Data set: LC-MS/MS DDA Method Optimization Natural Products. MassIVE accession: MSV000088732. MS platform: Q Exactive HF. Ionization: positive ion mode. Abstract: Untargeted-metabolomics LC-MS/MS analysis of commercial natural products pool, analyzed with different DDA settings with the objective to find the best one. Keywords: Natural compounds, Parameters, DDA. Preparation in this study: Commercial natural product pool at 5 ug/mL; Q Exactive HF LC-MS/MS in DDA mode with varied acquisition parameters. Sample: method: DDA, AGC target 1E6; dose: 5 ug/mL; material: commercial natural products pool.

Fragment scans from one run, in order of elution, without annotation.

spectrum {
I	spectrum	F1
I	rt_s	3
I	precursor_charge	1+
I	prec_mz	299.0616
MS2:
73.0475	15.6
78.0527	6.3
91.0581	26.8
93.0544	9.6
142.1421	6.4
173.8270	6.9
221.9381	11.6
225.0440	11.6
227.0409	9.0
267.0170	9.1
268.9999	32.0
269.9804	29.3
283.0502	16.6
285.0285	100.0
286.0105	18.1
}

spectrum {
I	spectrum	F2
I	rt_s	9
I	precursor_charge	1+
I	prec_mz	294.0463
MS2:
73.0476	2.7
91.0575	4.6
204.0458	2.6
219.8743	2.7
239.0947	4.2
252.9836	4.6
254.9985	2.4
266.0153	3.5
266.9997	5.2
267.9948	2.3
268.9836	4.4
269.0145	100.0
270.9965	4.4
271.0298	28.4
284.0252	7.7
285.0097	33.8
287.0247	4.6
294.0468	17.7
}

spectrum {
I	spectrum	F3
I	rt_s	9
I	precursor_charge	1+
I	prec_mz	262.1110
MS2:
73.0474	23.1
91.0579	71.4
114.0734	4.3
116.0528	2.6
221.0845	10.5
239.0949	100.0
}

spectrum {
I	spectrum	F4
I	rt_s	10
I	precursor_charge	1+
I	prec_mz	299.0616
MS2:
73.0475	6.5
91.0579	23.7
201.9489	4.6
225.0428	8.9
227.0410	10.6
267.0177	9.4
268.9998	30.9
269.9792	25.3
283.0474	12.9
285.0286	100.0
286.0101	10.5
287.0057	8.2
292.3001	4.6
299.0615	6.5
}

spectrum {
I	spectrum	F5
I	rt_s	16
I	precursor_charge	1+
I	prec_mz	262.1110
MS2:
73.0475	22.7
91.0579	73.9
114.0738	5.0
116.0531	2.7
219.8674	2.6
221.0840	10.4
239.0951	100.0
}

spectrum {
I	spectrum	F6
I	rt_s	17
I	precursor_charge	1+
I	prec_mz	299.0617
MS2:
73.0475	14.3
84.9928	6.8
91.0577	35.1
93.0552	11.3
219.1452	6.8
221.9450	8.1
221.9647	9.4
225.0430	19.0
267.9936	8.6
269.0002	38.5
269.9789	34.6
270.0093	8.7
285.0285	100.0
286.0099	22.7
296.8860	7.1
299.0612	14.0
}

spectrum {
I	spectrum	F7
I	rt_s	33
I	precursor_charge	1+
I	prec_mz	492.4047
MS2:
71.0690	3.6
74.0969	32.2
90.9772	100.0
220.9345	51.6
222.9151	6.2
288.9223	35.3
356.0492	5.0
378.0672	9.1
389.9767	5.4
461.4048	4.2
}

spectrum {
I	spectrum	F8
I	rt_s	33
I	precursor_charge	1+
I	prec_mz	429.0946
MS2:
90.9770	2.1
132.0033	8.0
134.0189	2.9
149.0298	11.8
191.0408	12.6
276.0927	7.7
293.1196	100.0
315.0971	2.7
333.0985	2.9
}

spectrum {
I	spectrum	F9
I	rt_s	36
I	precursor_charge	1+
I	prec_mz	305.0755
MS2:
132.9904	24.5
156.9902	21.4
159.0062	80.6
173.0226	16.2
175.0013	70.7
176.0328	55.6
177.0169	100.0
190.9969	21.4
200.0336	15.4
201.0167	36.1
202.9959	29.7
217.9600	14.1
218.0434	46.7
220.0228	35.1
229.0114	42.9
234.0144	20.0
263.9043	20.9
305.0756	40.4
}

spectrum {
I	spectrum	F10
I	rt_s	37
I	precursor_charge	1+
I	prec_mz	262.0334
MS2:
116.9724	26.1
117.9803	28.9
128.9962	17.8
132.9909	21.8
133.9745	34.7
138.9802	17.6
144.9904	25.2
145.9983	20.1
147.0063	37.3
156.9905	37.5
159.0064	19.7
175.0012	100.0
176.9562	29.3
177.0171	25.5
177.9884	22.9
187.0125	18.2
193.0124	21.9
202.9957	18.8
}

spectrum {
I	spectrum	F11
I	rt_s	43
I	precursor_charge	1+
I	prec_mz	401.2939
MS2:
61.0113	6.0
74.0970	100.0
78.0139	9.0
79.0219	2.0
159.0064	4.0
175.0016	3.5
176.0330	2.7
177.0168	3.8
183.1628	11.1
201.0167	3.0
218.0433	3.8
224.2349	2.1
229.0114	2.2
281.9163	2.8
294.8376	2.2
305.0757	10.4
323.9092	7.6
341.9204	2.8
}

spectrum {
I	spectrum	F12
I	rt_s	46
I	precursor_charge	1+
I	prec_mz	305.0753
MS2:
62.0192	18.8
132.9908	29.9
156.9910	17.1
159.0063	87.2
173.0226	21.5
175.0012	71.1
176.0333	44.0
177.0169	100.0
190.9963	27.4
200.0326	17.5
201.0166	29.3
202.9954	29.2
216.8910	17.6
218.0436	49.4
220.0228	41.6
229.0117	56.7
244.8857	25.0
305.0749	35.1
}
